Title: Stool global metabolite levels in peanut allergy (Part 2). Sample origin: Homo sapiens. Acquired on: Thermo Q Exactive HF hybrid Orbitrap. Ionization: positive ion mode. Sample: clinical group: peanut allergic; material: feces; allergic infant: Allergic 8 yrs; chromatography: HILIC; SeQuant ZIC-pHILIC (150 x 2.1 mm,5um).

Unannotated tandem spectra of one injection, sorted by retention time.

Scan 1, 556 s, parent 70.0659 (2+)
m_z: 70.066 | i: 1000
m_z: 68.050 | i: 18

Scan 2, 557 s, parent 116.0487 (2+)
m_z: 70.066 | i: 1000

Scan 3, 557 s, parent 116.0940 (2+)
m_z: 70.066 | i: 1000

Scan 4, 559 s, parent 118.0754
m_z: 72.082 | i: 1000
m_z: 55.055 | i: 146
m_z: 70.066 | i: 80
m_z: 118.075 | i: 32

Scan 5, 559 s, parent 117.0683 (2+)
m_z: 71.069 | i: 1000
m_z: 70.066 | i: 266

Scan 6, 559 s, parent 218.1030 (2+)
m_z: 130.050 | i: 1000
m_z: 148.061 | i: 734
m_z: 84.045 | i: 704
m_z: 218.100 | i: 291
m_z: 102.056 | i: 250
m_z: 200.106 | i: 187
m_z: 84.081 | i: 179
m_z: 201.087 | i: 172
m_z: 172.097 | i: 157
m_z: 130.106 | i: 150
m_z: 71.050 | i: 135
m_z: 85.085 | i: 128
m_z: 129.103 | i: 89
m_z: 56.050 | i: 83

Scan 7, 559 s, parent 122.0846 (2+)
m_z: 75.076 | i: 1000
m_z: 122.085 | i: 316

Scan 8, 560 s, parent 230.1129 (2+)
m_z: 230.113 | i: 1000
m_z: 184.133 | i: 91
m_z: 87.045 | i: 89
m_z: 122.060 | i: 39
m_z: 166.122 | i: 33
m_z: 86.061 | i: 32
m_z: 166.086 | i: 32
m_z: 212.092 | i: 29
m_z: 182.081 | i: 25
m_z: 56.050 | i: 24
m_z: 85.029 | i: 18
m_z: 138.055 | i: 15
m_z: 70.066 | i: 15
m_z: 82.066 | i: 9

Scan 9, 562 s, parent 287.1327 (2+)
m_z: 287.132 | i: 1000
m_z: 269.121 | i: 122
m_z: 239.111 | i: 104
m_z: 55.055 | i: 88
m_z: 122.060 | i: 55
m_z: 123.064 | i: 54
m_z: 56.058 | i: 47
m_z: 223.116 | i: 39
m_z: 101.060 | i: 26
m_z: 169.069 | i: 26
m_z: 59.050 | i: 25
m_z: 109.053 | i: 24
m_z: 251.110 | i: 21
m_z: 139.059 | i: 19

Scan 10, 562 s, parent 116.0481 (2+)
m_z: 70.066 | i: 1000

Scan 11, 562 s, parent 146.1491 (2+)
m_z: 55.055 | i: 1000
m_z: 101.060 | i: 999
m_z: 84.081 | i: 535
m_z: 128.107 | i: 407
m_z: 83.050 | i: 245
m_z: 59.050 | i: 233

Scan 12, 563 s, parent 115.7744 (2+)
m_z: 70.066 | i: 1000

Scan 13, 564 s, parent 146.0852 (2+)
m_z: 101.060 | i: 1000
m_z: 55.055 | i: 760
m_z: 84.081 | i: 450
m_z: 128.107 | i: 326
m_z: 83.050 | i: 209
m_z: 59.050 | i: 202

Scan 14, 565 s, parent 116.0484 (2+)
m_z: 70.066 | i: 1000

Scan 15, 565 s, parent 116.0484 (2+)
m_z: 70.066 | i: 1000

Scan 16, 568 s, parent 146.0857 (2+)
m_z: 101.060 | i: 1000
m_z: 55.055 | i: 703
m_z: 84.081 | i: 417
m_z: 128.107 | i: 384
m_z: 59.050 | i: 208
m_z: 83.050 | i: 206

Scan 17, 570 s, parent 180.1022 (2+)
m_z: 180.102 | i: 1000
m_z: 80.050 | i: 614
m_z: 101.060 | i: 277
m_z: 55.055 | i: 207
m_z: 83.050 | i: 50
m_z: 59.050 | i: 49

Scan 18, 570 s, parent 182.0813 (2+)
m_z: 136.076 | i: 1000
m_z: 165.055 | i: 724
m_z: 91.055 | i: 450
m_z: 123.044 | i: 269
m_z: 119.049 | i: 210
m_z: 95.050 | i: 182
m_z: 147.044 | i: 154
m_z: 182.080 | i: 112
m_z: 107.050 | i: 32

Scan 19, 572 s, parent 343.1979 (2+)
m_z: 343.197 | i: 1000
m_z: 71.050 | i: 41
m_z: 87.045 | i: 25
m_z: 98.061 | i: 21
m_z: 70.066 | i: 20
m_z: 86.061 | i: 20
m_z: 55.055 | i: 16
m_z: 179.093 | i: 14
m_z: 146.092 | i: 9
m_z: 83.050 | i: 7
m_z: 68.050 | i: 7
m_z: 69.034 | i: 7
m_z: 111.067 | i: 7
m_z: 226.119 | i: 6

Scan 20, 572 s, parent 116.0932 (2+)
m_z: 70.066 | i: 1000

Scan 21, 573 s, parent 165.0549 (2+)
m_z: 123.044 | i: 1000
m_z: 95.050 | i: 491
m_z: 119.049 | i: 354
m_z: 147.044 | i: 264
m_z: 91.055 | i: 132
m_z: 165.055 | i: 108
m_z: 105.045 | i: 63
m_z: 53.039 | i: 41
m_z: 77.039 | i: 37
m_z: 103.055 | i: 32
m_z: 121.065 | i: 22

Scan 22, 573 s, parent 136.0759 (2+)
m_z: 91.055 | i: 1000
m_z: 136.076 | i: 812
m_z: 119.049 | i: 448
m_z: 107.050 | i: 95
m_z: 118.066 | i: 29
m_z: 65.039 | i: 26
m_z: 109.065 | i: 26
m_z: 74.061 | i: 22

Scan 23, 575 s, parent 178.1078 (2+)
m_z: 178.107 | i: 1000
m_z: 132.102 | i: 548
m_z: 71.050 | i: 127
m_z: 114.092 | i: 113
m_z: 62.061 | i: 113
m_z: 70.066 | i: 61
m_z: 88.076 | i: 39
m_z: 96.081 | i: 30
m_z: 58.066 | i: 30
m_z: 160.097 | i: 28
m_z: 56.050 | i: 15

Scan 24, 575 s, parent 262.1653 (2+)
m_z: 227.128 | i: 1000
m_z: 121.102 | i: 758
m_z: 191.107 | i: 280
m_z: 209.117 | i: 275
m_z: 181.122 | i: 237
m_z: 93.071 | i: 138
m_z: 79.055 | i: 135
m_z: 245.138 | i: 93
m_z: 163.111 | i: 92
m_z: 119.086 | i: 74
m_z: 85.029 | i: 67
m_z: 67.055 | i: 56
m_z: 107.086 | i: 52
m_z: 131.086 | i: 49

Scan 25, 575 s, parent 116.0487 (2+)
m_z: 70.066 | i: 1000

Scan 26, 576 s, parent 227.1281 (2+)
m_z: 121.102 | i: 1000
m_z: 191.107 | i: 301
m_z: 227.128 | i: 207
m_z: 181.122 | i: 203
m_z: 163.112 | i: 184
m_z: 79.055 | i: 148
m_z: 209.117 | i: 127
m_z: 93.071 | i: 124
m_z: 67.055 | i: 73
m_z: 119.086 | i: 71
m_z: 91.055 | i: 69
m_z: 81.071 | i: 45
m_z: 145.101 | i: 39
m_z: 131.086 | i: 36

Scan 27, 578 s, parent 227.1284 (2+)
m_z: 121.102 | i: 1000
m_z: 191.107 | i: 300
m_z: 181.122 | i: 216
m_z: 227.128 | i: 212
m_z: 163.112 | i: 176
m_z: 79.055 | i: 138
m_z: 209.117 | i: 121
m_z: 93.070 | i: 120
m_z: 119.086 | i: 87
m_z: 67.055 | i: 73
m_z: 91.055 | i: 50
m_z: 81.071 | i: 44
m_z: 131.086 | i: 37
m_z: 107.086 | i: 35

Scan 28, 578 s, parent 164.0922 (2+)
m_z: 118.087 | i: 1000
m_z: 164.092 | i: 644
m_z: 88.076 | i: 184
m_z: 100.076 | i: 176
m_z: 70.066 | i: 96
m_z: 146.081 | i: 39
m_z: 72.082 | i: 37
m_z: 82.066 | i: 29
m_z: 56.050 | i: 29
m_z: 123.044 | i: 23

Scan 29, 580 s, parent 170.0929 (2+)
m_z: 170.093 | i: 1000
m_z: 96.069 | i: 414
m_z: 109.076 | i: 253
m_z: 126.103 | i: 185
m_z: 95.061 | i: 158
m_z: 97.076 | i: 79
m_z: 124.087 | i: 64
m_z: 152.070 | i: 51
m_z: 83.061 | i: 44
m_z: 68.050 | i: 32
m_z: 153.074 | i: 27
m_z: 125.071 | i: 20
m_z: 135.064 | i: 10
m_z: 82.066 | i: 9

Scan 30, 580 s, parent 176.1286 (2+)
m_z: 176.128 | i: 1000
m_z: 140.107 | i: 219
m_z: 55.055 | i: 128
m_z: 101.060 | i: 126
m_z: 158.117 | i: 114
m_z: 158.081 | i: 110
m_z: 112.112 | i: 70
m_z: 58.066 | i: 67
m_z: 98.061 | i: 57
m_z: 76.076 | i: 51
m_z: 130.086 | i: 46
m_z: 116.071 | i: 45
m_z: 87.045 | i: 39
m_z: 59.050 | i: 36

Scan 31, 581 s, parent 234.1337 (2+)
m_z: 216.123 | i: 1000
m_z: 234.134 | i: 805
m_z: 81.034 | i: 179
m_z: 112.076 | i: 129
m_z: 55.055 | i: 125
m_z: 217.120 | i: 83
m_z: 84.081 | i: 82
m_z: 70.066 | i: 78
m_z: 198.112 | i: 67
m_z: 101.060 | i: 64
m_z: 116.071 | i: 48
m_z: 59.050 | i: 34
m_z: 83.050 | i: 33
m_z: 98.061 | i: 33

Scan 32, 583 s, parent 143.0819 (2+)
m_z: 143.082 | i: 1000
m_z: 97.077 | i: 476
m_z: 68.050 | i: 164
m_z: 70.066 | i: 56
m_z: 101.071 | i: 35
m_z: 56.050 | i: 33
m_z: 78.427 | i: 11
m_z: 97.040 | i: 10

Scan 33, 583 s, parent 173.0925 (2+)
m_z: 116.071 | i: 1000
m_z: 70.066 | i: 622
m_z: 173.092 | i: 542
m_z: 86.097 | i: 94
m_z: 127.087 | i: 73
m_z: 156.066 | i: 68
m_z: 78.198 | i: 25

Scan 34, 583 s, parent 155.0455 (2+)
m_z: 138.019 | i: 1000
m_z: 137.035 | i: 368
m_z: 119.024 | i: 207
m_z: 94.029 | i: 81
m_z: 155.045 | i: 52
m_z: 56.050 | i: 20

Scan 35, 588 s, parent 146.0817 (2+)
m_z: 87.045 | i: 1000
m_z: 60.082 | i: 533
m_z: 101.060 | i: 85
m_z: 100.076 | i: 62
m_z: 55.055 | i: 52
m_z: 146.082 | i: 29
m_z: 84.082 | i: 28
m_z: 83.050 | i: 21

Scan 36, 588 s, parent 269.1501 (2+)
m_z: 269.150 | i: 1000
m_z: 69.046 | i: 125
m_z: 55.055 | i: 93
m_z: 169.097 | i: 74
m_z: 101.060 | i: 28
m_z: 59.050 | i: 25
m_z: 137.071 | i: 15
m_z: 85.619 | i: 9
m_z: 151.087 | i: 9
m_z: 83.050 | i: 7
m_z: 81.857 | i: 7
m_z: 94.066 | i: 6
m_z: 58.930 | i: 6
m_z: 85.634 | i: 6

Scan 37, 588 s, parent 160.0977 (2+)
m_z: 101.060 | i: 1000
m_z: 60.082 | i: 946
m_z: 55.055 | i: 874
m_z: 59.050 | i: 231
m_z: 83.050 | i: 206
m_z: 58.066 | i: 43

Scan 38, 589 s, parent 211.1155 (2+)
m_z: 211.116 | i: 1000
m_z: 111.064 | i: 437
m_z: 110.061 | i: 398
m_z: 101.060 | i: 141
m_z: 55.055 | i: 122
m_z: 102.064 | i: 92
m_z: 56.059 | i: 85
m_z: 83.050 | i: 21
m_z: 59.050 | i: 20
m_z: 84.053 | i: 19
m_z: 86.188 | i: 18
m_z: 193.097 | i: 15
m_z: 86.359 | i: 13
m_z: 65.040 | i: 13

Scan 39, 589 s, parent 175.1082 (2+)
m_z: 158.081 | i: 1000
m_z: 112.076 | i: 405
m_z: 157.097 | i: 361
m_z: 70.066 | i: 325
m_z: 175.108 | i: 274
m_z: 98.061 | i: 234
m_z: 101.072 | i: 222
m_z: 139.087 | i: 201
m_z: 116.071 | i: 163
m_z: 86.061 | i: 125
m_z: 56.050 | i: 90
m_z: 115.087 | i: 59
m_z: 140.071 | i: 57
m_z: 82.066 | i: 56

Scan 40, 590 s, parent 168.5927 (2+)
m_z: 168.593 | i: 1000
m_z: 96.069 | i: 526
m_z: 125.082 | i: 299
m_z: 146.598 | i: 281
m_z: 95.061 | i: 185
m_z: 145.590 | i: 148
m_z: 140.106 | i: 138
m_z: 109.076 | i: 131
m_z: 124.087 | i: 110
m_z: 139.098 | i: 105
m_z: 112.075 | i: 99
m_z: 241.117 | i: 79
m_z: 185.104 | i: 58
m_z: 113.083 | i: 52

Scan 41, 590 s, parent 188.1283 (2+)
m_z: 188.128 | i: 1000
m_z: 70.066 | i: 99
m_z: 55.055 | i: 91
m_z: 170.118 | i: 45
m_z: 101.060 | i: 44
m_z: 88.076 | i: 38
m_z: 126.092 | i: 23
m_z: 59.050 | i: 21
m_z: 83.050 | i: 21
m_z: 142.086 | i: 11
m_z: 108.081 | i: 6

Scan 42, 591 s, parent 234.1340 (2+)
m_z: 216.123 | i: 1000
m_z: 234.134 | i: 483
m_z: 81.034 | i: 153
m_z: 112.076 | i: 149
m_z: 55.055 | i: 108
m_z: 84.082 | i: 84
m_z: 101.060 | i: 71
m_z: 216.090 | i: 53
m_z: 190.106 | i: 52
m_z: 116.071 | i: 46
m_z: 160.097 | i: 38
m_z: 198.113 | i: 38
m_z: 59.050 | i: 34
m_z: 98.060 | i: 33

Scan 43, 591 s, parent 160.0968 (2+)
m_z: 55.055 | i: 1000
m_z: 101.060 | i: 949
m_z: 60.082 | i: 927
m_z: 59.050 | i: 244
m_z: 83.050 | i: 241
m_z: 58.066 | i: 48
m_z: 53.040 | i: 26

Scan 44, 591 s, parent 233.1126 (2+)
m_z: 233.113 | i: 1000
m_z: 95.061 | i: 120
m_z: 215.103 | i: 118
m_z: 108.069 | i: 95
m_z: 137.071 | i: 80
m_z: 197.092 | i: 73
m_z: 179.081 | i: 58
m_z: 122.084 | i: 51
m_z: 123.055 | i: 34
m_z: 150.079 | i: 25
m_z: 68.050 | i: 25
m_z: 145.097 | i: 24
m_z: 151.087 | i: 19
m_z: 215.139 | i: 18

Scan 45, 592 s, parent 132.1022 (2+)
m_z: 86.097 | i: 1000
m_z: 132.102 | i: 138
m_z: 69.071 | i: 87
m_z: 87.045 | i: 70
m_z: 107.875 | i: 26

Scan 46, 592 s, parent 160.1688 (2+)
m_z: 101.060 | i: 1000
m_z: 60.082 | i: 914
m_z: 55.055 | i: 714
m_z: 59.050 | i: 207
m_z: 83.050 | i: 201
m_z: 58.066 | i: 40

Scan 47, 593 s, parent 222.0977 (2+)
m_z: 138.055 | i: 1000
m_z: 204.087 | i: 641
m_z: 126.055 | i: 603
m_z: 186.076 | i: 596
m_z: 144.066 | i: 434
m_z: 168.065 | i: 431
m_z: 96.045 | i: 279
m_z: 84.045 | i: 230
m_z: 98.061 | i: 133
m_z: 222.097 | i: 104
m_z: 176.092 | i: 100
m_z: 69.035 | i: 59
m_z: 60.045 | i: 59
m_z: 81.794 | i: 45

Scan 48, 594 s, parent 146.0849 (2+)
m_z: 87.045 | i: 1000
m_z: 60.082 | i: 516

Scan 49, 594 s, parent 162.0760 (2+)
m_z: 60.082 | i: 1000
m_z: 98.061 | i: 970
m_z: 116.071 | i: 776
m_z: 162.077 | i: 646
m_z: 103.039 | i: 503
m_z: 144.066 | i: 415
m_z: 55.055 | i: 395
m_z: 103.064 | i: 375
m_z: 85.029 | i: 296
m_z: 102.055 | i: 292
m_z: 102.092 | i: 207
m_z: 56.058 | i: 198
m_z: 70.066 | i: 191
m_z: 56.050 | i: 177

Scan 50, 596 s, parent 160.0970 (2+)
m_z: 101.060 | i: 1000
m_z: 60.082 | i: 955
m_z: 55.055 | i: 927
m_z: 59.050 | i: 253
m_z: 83.050 | i: 236
m_z: 58.066 | i: 53

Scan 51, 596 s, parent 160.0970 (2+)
m_z: 101.060 | i: 1000
m_z: 60.082 | i: 822
m_z: 55.055 | i: 693
m_z: 83.050 | i: 208
m_z: 59.050 | i: 197
m_z: 58.066 | i: 37

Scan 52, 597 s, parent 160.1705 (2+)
m_z: 55.055 | i: 1000
m_z: 60.082 | i: 869
m_z: 101.060 | i: 836
m_z: 83.050 | i: 246
m_z: 59.050 | i: 233
m_z: 58.066 | i: 47

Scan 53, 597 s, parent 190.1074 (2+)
m_z: 190.108 | i: 1000
m_z: 126.092 | i: 512
m_z: 101.060 | i: 320
m_z: 144.102 | i: 303
m_z: 55.055 | i: 211
m_z: 90.056 | i: 155
m_z: 98.097 | i: 134
m_z: 60.082 | i: 57
m_z: 154.086 | i: 51
m_z: 59.050 | i: 49
m_z: 172.097 | i: 47
m_z: 58.066 | i: 44
m_z: 83.050 | i: 43
m_z: 85.029 | i: 41

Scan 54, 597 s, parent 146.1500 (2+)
m_z: 87.045 | i: 1000
m_z: 60.082 | i: 545

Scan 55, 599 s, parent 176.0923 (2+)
m_z: 140.107 | i: 1000
m_z: 55.055 | i: 626
m_z: 101.060 | i: 481
m_z: 158.118 | i: 452
m_z: 112.113 | i: 328
m_z: 58.066 | i: 301
m_z: 76.076 | i: 250
m_z: 59.050 | i: 167
m_z: 176.093 | i: 137
m_z: 112.076 | i: 134
m_z: 70.066 | i: 115
m_z: 83.050 | i: 107
m_z: 72.082 | i: 93
m_z: 87.045 | i: 83

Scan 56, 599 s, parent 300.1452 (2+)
m_z: 300.144 | i: 1000
m_z: 55.055 | i: 89
m_z: 200.092 | i: 70
m_z: 109.053 | i: 43
m_z: 101.060 | i: 30
m_z: 122.060 | i: 28
m_z: 108.045 | i: 26
m_z: 59.050 | i: 21
m_z: 110.060 | i: 18
m_z: 83.050 | i: 14
m_z: 152.071 | i: 7
m_z: 134.060 | i: 7

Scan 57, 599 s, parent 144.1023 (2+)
m_z: 144.102 | i: 1000
m_z: 127.076 | i: 321
m_z: 81.071 | i: 316
m_z: 109.065 | i: 163
m_z: 79.055 | i: 130
m_z: 98.061 | i: 65
m_z: 126.092 | i: 18
m_z: 58.066 | i: 18
m_z: 85.559 | i: 16
m_z: 78.330 | i: 14
m_z: 78.285 | i: 13
m_z: 74.988 | i: 13
m_z: 85.611 | i: 12
m_z: 91.055 | i: 11

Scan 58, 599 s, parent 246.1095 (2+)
m_z: 246.109 | i: 1000
m_z: 132.077 | i: 93
m_z: 186.087 | i: 74
m_z: 90.056 | i: 68
m_z: 228.098 | i: 44
m_z: 55.055 | i: 37
m_z: 82.066 | i: 23
m_z: 140.082 | i: 23
m_z: 87.056 | i: 21
m_z: 71.061 | i: 21
m_z: 228.124 | i: 20
m_z: 200.128 | i: 20
m_z: 146.081 | i: 17
m_z: 101.060 | i: 16

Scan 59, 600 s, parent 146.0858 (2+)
m_z: 87.045 | i: 1000
m_z: 60.082 | i: 549

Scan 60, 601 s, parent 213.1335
m_z: 213.135 | i: 1000
m_z: 195.124 | i: 35
m_z: 71.061 | i: 27
m_z: 113.082 | i: 26
m_z: 83.061 | i: 17
m_z: 55.055 | i: 17
m_z: 70.066 | i: 13
m_z: 96.081 | i: 11
m_z: 57.046 | i: 10
